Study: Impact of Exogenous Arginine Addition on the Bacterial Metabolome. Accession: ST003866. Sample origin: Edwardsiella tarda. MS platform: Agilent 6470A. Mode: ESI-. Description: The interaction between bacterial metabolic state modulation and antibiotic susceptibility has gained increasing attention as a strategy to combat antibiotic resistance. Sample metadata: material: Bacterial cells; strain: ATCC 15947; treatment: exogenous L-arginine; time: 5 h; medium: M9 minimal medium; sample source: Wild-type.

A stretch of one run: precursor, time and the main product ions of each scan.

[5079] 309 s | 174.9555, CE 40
118.9650  34
146.9602  100
160.9759  3
174.9552  13

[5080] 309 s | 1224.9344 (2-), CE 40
177.0159  2
186.0748  2
198.0396  2
214.0713  11
216.0504  3
221.0059  3
280.0433  10
300.0711  2
449.1772  2
670.2117  2
688.2186  6
689.2171  1
887.2643  2
1130.8956  3
1131.3789  3
1215.4360  3
1215.9226  3
1224.9161  100

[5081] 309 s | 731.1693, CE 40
64.9922  3
78.9578  42
96.0078  4
96.9686  8
102.0548  4
111.0187  100
128.0340  14
148.0619  5
192.9895  3
207.8975  3
211.0007  4
240.0673  3
360.0709  5
390.8130  3
474.1046  5
586.1299  49
731.1697  8

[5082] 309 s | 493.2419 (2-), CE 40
78.9578  23
80.0848  8
81.4045  9
81.5780  8
96.9681  11
111.0185  32
116.0706  16
128.0346  10
160.9056  8
179.0818  15
220.0231  20
220.0499  29
271.1198  10
281.8831  8
302.1452  8
316.1410  54
493.2454  100
652.3399  26

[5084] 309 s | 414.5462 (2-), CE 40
67.9922  5
78.9578  100
129.0417  5
134.0457  8
152.3308  5
188.2039  4
203.5827  5
221.0984  23
510.9201  7
615.0140  6

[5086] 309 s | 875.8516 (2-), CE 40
124.0389  3
127.0491  4
128.0340  10
143.0810  2
175.0607  4
202.0703  6
224.8356  2
238.1189  2
337.6763  2
358.1042  3
405.1493  2
548.2065  3
660.2737  3
757.3493  2
858.2889  2
866.8455  4
867.4416  2
875.8461  100

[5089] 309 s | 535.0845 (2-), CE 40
78.9578  100
83.0023  5
89.4649  5
96.9683  9
128.0343  11
134.0461  8
143.0457  8
154.2930  5
158.9243  14
222.4005  18
227.1669  5
330.9391  6
535.0810  25
586.9883  6
756.6454  6
798.0593  8
887.2639  7

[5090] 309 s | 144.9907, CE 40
80.9946  37
83.0492  11
100.9321  15
104.9945  48
112.0613  10
115.8742  10
115.9197  100
144.9912  16

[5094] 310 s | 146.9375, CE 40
68.9945  100
94.9227  13
102.9477  21
118.9650  32

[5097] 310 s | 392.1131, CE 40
78.9576  39
113.0709  30
128.0342  31
153.0664  28
219.0903  32
221.0402  28
224.8155  30
224.8372  46
241.0636  65
277.1197  100
298.9850  29
330.1115  66

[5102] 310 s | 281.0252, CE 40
62.9628  33
87.0359  9
102.9939  7
118.9889  42
131.0257  9
133.1750  5
134.9669  8
147.0210  14
150.0410  22
157.0094  5
164.9295  6
175.0156  100
203.0470  6
216.9220  13
218.7591  49
234.9334  8
247.0372  9
281.0280  79

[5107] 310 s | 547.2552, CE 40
70.9720  15
78.9580  56
94.9171  15
145.1584  16
188.9791  16
220.2440  88
225.1358  19
243.1479  22
253.8518  16
300.1677  21
525.6853  18
547.2515  100

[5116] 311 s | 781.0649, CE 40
78.9577  100
96.9683  17
134.0461  19
162.1033  10
214.8593  47
230.8542  45
245.8414  12
247.8582  16
284.9023  30
347.8979  15
423.2153  12
479.9370  14
501.9935  12
533.5867  11
564.0052  13
699.2032  11
739.5387  13
781.0642  62

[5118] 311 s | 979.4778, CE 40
88.0392  41
103.0498  13
119.0485  19
172.1441  14
186.1234  12
196.1074  14
212.1040  12
216.1360  12
221.8143  36
229.1661  12
328.0739  9
340.1960  17
446.2392  18
616.2191  9
694.8537  10
777.4218  15
941.9833  9
979.4719  100

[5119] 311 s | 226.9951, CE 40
68.9944  9
86.9927  11
92.9943  43
102.9872  14
111.0050  9
113.0595  10
114.9879  9
124.8891  8
130.9823  55
137.0010  16
142.9917  56
158.9779  67
162.9977  100
180.9909  29
206.9876  10
224.8300  17
226.9963  69

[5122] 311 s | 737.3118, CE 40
78.9581  17
96.0079  26
111.0191  9
112.0508  10
127.0503  24
128.0337  14
130.0612  10
140.0816  10
145.0608  37
152.0711  10
184.0720  11
191.0818  11
206.8154  9
259.1198  15
277.1297  16
381.1420  24
719.3065  31
737.3148  100

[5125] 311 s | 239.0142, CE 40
82.0406  18
94.9926  20
102.9556  100
103.9194  19
114.9993  18
135.0057  55
155.0125  37
166.9097  24
175.0179  26
181.8967  76
183.9112  86
198.9827  27
239.0157  93

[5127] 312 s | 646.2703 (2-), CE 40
96.0078  24
98.0235  16
113.0346  11
127.0500  33
128.0342  47
145.0614  14
381.1412  16
403.1259  14
616.2607  47
622.2629  34
622.7635  18
628.2651  17
630.8162  13
631.2635  51
631.7704  30
637.2591  42
637.7706  30
646.2687  100

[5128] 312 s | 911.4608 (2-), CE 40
127.0500  13
128.0341  4
180.1136  5
181.0614  3
198.0877  4
217.9148  15
223.1557  3
224.1038  6
237.0985  9
242.1149  9
255.1096  14
450.1646  4
454.2070  3
893.4550  4
902.4528  28
902.9536  18
903.4628  4
911.4688  100

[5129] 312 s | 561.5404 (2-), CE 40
78.9579  100
88.0391  10
89.4638  8
96.9682  13
128.0345  10
130.3242  7
221.2206  26
351.6364  10
390.2337  8
531.3855  8
561.5469  16
739.0634  11

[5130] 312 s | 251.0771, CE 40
70.9929  13
88.0392  100
97.0283  13
116.9940  13
145.0612  25
147.0057  37
167.0118  18
187.0190  21
211.0018  18
224.8338  30
232.8349  15

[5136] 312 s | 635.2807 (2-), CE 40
96.0078  5
98.0230  3
127.0502  10
128.0341  6
130.0604  3
145.0607  13
184.0718  4
201.0981  3
242.0924  4
260.1043  4
381.1414  7
411.1520  9
620.2756  9
620.7748  4
626.2733  9
626.7768  4
635.2776  100
841.3993  3

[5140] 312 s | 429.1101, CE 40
78.9578  100
96.9684  7
214.8599  2
230.8555  3
357.0903  4
429.1087  16

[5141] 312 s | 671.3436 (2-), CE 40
96.0077  12
98.0233  6
113.0342  4
124.0395  5
127.0501  10
154.0974  6
180.0772  4
224.8287  4
226.1568  5
323.1722  5
365.1952  7
382.2204  4
640.3220  4
649.3336  7
653.8281  8
662.3397  31
662.8423  14
671.3458  100

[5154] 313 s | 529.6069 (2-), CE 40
78.9578  100
96.9683  22
100.0027  85
111.0188  59
127.0500  9
134.0460  55
144.0291  61
148.0621  43
211.0014  28
303.4316  14
303.4652  10
346.0583  10
450.0854  11
463.0725  16
609.1669  9
673.2644  8
915.1833  36
916.1946  13

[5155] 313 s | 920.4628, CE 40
127.0503  40
131.8615  19
135.0419  22
138.0552  21
203.2456  22
219.8380  100
219.8639  45
307.9497  23
412.9050  24
920.4493  77

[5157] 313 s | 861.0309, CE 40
78.9576  32
214.8591  15
217.7766  16
217.8034  49
230.8551  21
284.9009  11
292.8110  43
309.8130  26
310.8217  92
324.8004  100
324.8409  8
347.9010  11
541.9019  9
558.9014  12
625.9606  17
819.0278  19
843.0287  20
861.0300  35

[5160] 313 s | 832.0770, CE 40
78.9577  42
99.0870  11
127.0501  14
128.0338  14
143.9935  9
280.8607  27
284.3215  9
296.9152  13
314.9266  13
334.9044  13
364.2158  10
511.9402  17
621.1483  10
632.0013  11
832.0773  100

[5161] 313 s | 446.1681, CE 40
78.9578  25
96.0079  15
110.0236  14
111.0188  8
113.0346  14
116.0498  9
128.0342  38
145.0607  21
218.1240  100
282.7995  11
347.2307  9
386.7644  9
411.1347  13
428.1598  26
446.1654  74

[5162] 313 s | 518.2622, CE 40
78.9579  35
109.0397  16
113.0792  8
127.0500  58
128.0339  69
134.0461  10
141.0650  12
147.0446  14
164.0708  28
275.1041  100
293.1138  16
294.3651  8
495.5709  12
518.2598  55

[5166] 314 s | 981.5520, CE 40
78.9579  12
96.0082  23
109.0398  13
113.0708  14
116.0708  55
127.0504  30
128.0347  18
153.0663  17
181.0615  22
185.1651  16
223.0069  33
223.1085  20
224.1037  17
240.1825  15
258.1952  18
300.2164  20
454.2668  26
981.5540  100

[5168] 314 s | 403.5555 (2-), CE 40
78.9578  100
96.9683  8
134.0460  31
158.9246  8
174.9788  3
211.0002  4
218.9389  7
218.9660  4
267.2327  5
272.9583  4
336.0278  4
339.0787  4
382.5502  6
403.5553  13
408.0113  2
728.1534  6
729.1639  2

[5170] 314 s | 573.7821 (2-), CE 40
88.0391  40
96.0080  33
98.0236  8
113.0347  11
128.0344  10
216.1355  8
217.0972  35
238.1198  17
291.1447  20
321.1560  16
323.1750  9
327.1672  18
365.1957  7
424.1854  18
564.7754  100
565.2756  56
573.7819  99
705.3736  12

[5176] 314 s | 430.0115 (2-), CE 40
78.9579  100
134.0462  2
214.8602  2
219.3338  3
230.8550  4
284.9029  2
781.0628  6

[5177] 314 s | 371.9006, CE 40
62.8973  12
78.9577  26
82.0518  12
103.9191  13
143.0702  79
204.0515  19
218.9225  100
235.9258  26
241.0742  13
340.1181  35
341.3550  11

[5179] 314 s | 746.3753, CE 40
96.0080  13
102.0548  22
127.0499  41
128.0341  45
146.0439  15
202.1298  10
218.9512  65
218.9772  20
228.1009  11
466.4394  11
746.3757  100

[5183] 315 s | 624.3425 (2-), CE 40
88.0391  28
95.0238  5
96.0079  19
113.0705  8
124.0389  5
127.0507  13
128.0347  8
129.1022  8
201.1221  6
208.1089  7
208.1459  6
212.1406  5
218.9808  36
303.4462  6
510.2876  16
510.7936  5
624.3429  100
658.8285  5

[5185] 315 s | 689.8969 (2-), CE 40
96.0077  19
113.0343  9
115.0863  7
127.0502  15
128.0344  9
129.1012  7
145.0972  26
167.0450  7
184.0726  15
194.1289  9
224.8412  8
537.2720  7
596.4221  28
668.3338  19
681.3937  11
689.8994  100
693.4495  11
765.3621  11

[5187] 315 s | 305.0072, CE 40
80.0492  32
104.9945  26
116.9947  29
146.9599  60
154.9913  87
168.9909  30
174.9545  100
202.9935  38
220.7839  97
220.9834  47
233.9449  21
240.9903  26

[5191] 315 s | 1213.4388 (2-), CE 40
186.0753  1
198.0397  3
214.0714  17
216.0508  5
217.6354  8
226.1548  1
258.0618  2
300.0727  3
303.3477  1
303.4680  1
554.3727  1
722.4222  1
1113.9224  2
1204.4440  2
1204.9386  1
1207.7709  1
1213.4374  100
2300.5891  1

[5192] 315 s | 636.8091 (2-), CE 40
88.0392  15
96.0076  18
98.0235  10
127.0503  14
151.0866  8
195.0773  14
221.6318  11
225.1721  10
282.1933  21
300.2024  16
354.1782  10
605.2936  8
605.7925  11
614.2992  9
627.2982  16
627.8022  36
628.3004  18
636.8080  100

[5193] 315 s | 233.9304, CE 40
85.9289  9
99.9243  6
100.9525  13
101.9233  27
118.8912  6
119.0352  10
144.9427  8
150.9998  10
162.0407  56
170.9873  10
171.0057  7
190.0727  100

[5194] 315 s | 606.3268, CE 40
78.9579  23
113.0341  16
128.0337  11
130.0863  41
134.0470  11
162.0548  10
169.0723  13
185.8927  11
214.1948  9
215.9128  11
225.0207  9
288.0790  11
307.2247  12
405.9431  8
606.3313  100

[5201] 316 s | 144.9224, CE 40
53.9024  6
80.9946  17
81.0333  10
83.0490  85
101.0595  80
104.9944  36
115.9194  100
116.9276  8
125.0006  13

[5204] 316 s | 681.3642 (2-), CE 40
96.0077  97
98.0238  36
113.0344  54
113.0708  45
127.0503  79
128.0344  38
129.1025  36
208.1090  82
225.1360  100
226.1198  81
243.1459  78
303.4506  37
354.2168  39
405.1759  94
437.2506  37
454.2806  65
671.8281  67
672.3344  38

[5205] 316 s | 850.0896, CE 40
78.9578  36
173.9131  11
280.8609  27
296.9137  13
460.3633  10
496.5131  9
545.0453  10
614.0079  16
660.9056  15
711.9003  11
832.0802  100

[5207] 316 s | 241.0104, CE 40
68.9945  38
92.9942  19
116.9944  18
130.9912  49
137.0014  15
150.9134  15
152.9973  14
154.9910  38
157.0089  35
158.9867  16
177.0152  12
184.9125  21
196.9833  100
220.9845  26
224.8135  18
224.8360  19

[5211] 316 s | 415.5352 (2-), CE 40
78.9579  100
134.0462  7
222.4049  3
394.5294  6
710.1022  5
752.1104  7

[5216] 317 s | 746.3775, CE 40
94.0705  18
102.0549  33
127.0501  46
128.0344  70
139.9334  20
384.1243  18
426.6550  19
597.7932  21
606.9402  24
746.3757  100

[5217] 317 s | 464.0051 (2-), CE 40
67.3995  6
76.2221  5
78.9578  68
140.0102  7
220.7318  29
220.7589  11
229.8106  7
247.0163  7
267.2327  100
325.8070  6
391.9877  7
531.4905  7
840.4426  7

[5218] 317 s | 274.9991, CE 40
86.9534  31
94.9936  94
119.0490  30
135.0053  54
142.9934  38
145.1752  29
163.0012  54
170.9881  31
172.8277  34
181.8974  44
190.9944  75
206.9879  32
224.8255  58
224.8472  34
231.0076  40
274.9991  100

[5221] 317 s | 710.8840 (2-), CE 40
98.0236  4
113.0344  3
127.0504  17
128.0345  7
141.0663  4
199.0713  4
223.1923  8
224.1034  5
228.1723  9
483.2330  3
574.2797  7
574.7803  5
667.3383  5
688.8693  100
689.3714  47
689.8730  7
710.8864  26
1260.9651  3

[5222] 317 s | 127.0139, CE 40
71.0130  5
83.0490  9
85.0281  6
86.0238  8
100.0395  6
127.0135  100

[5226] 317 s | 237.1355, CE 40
58.0400  4
80.0494  100
87.9240  4
92.9953  5
103.9193  11
104.9192  4
104.9947  17
120.9905  4
125.0012  5
132.9896  32
149.0211  4
149.0601  4
152.9959  36
173.0028  14
195.1135  14
205.0565  5
216.9908  4
237.1354  36

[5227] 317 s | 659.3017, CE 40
88.0391  100
96.0079  43
98.0236  27
108.0169  16
113.0343  17
127.0501  68
128.0347  76
130.0609  21
159.0764  29
227.2366  16
242.0777  16
383.1942  53
629.7024  18
641.3065  18

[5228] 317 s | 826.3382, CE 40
78.9579  80
93.0445  30
96.9683  48
113.0345  48
144.0545  28
270.8074  27
329.1223  49
346.1490  42
372.1293  31
523.4631  30
602.5262  32
693.8126  42
720.2781  53
750.8665  28
764.3068  61
826.3486  100

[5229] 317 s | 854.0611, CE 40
78.9578  81
88.0390  36
113.0710  31
127.0511  39
128.0343  45
224.8321  60
237.0464  32
278.9893  36
314.9280  57
449.9827  51
473.7701  33
812.0499  100
854.0609  96

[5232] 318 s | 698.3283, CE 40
58.0482  32
73.0398  41
88.0389  39
123.0566  35
127.0502  100
128.0342  47
164.0700  42
180.0777  34
184.0715  53
187.1194  78
201.0982  64
231.1087  39
657.9570  35

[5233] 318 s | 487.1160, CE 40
73.0284  2
78.9579  100
96.9684  18
117.0178  4
128.0343  5
146.0447  2
339.0764  3
357.0893  37
369.0890  14
487.1152  39

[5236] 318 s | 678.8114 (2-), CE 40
96.0075  5
113.0340  8
113.0705  6
119.0488  7
127.0500  12
128.0338  7
144.1129  13
167.0441  7
176.0702  7
184.0721  7
184.1077  12
210.0880  6
217.8599  30
291.1824  6
634.7852  11
656.7985  48
657.2994  17
678.8109  100
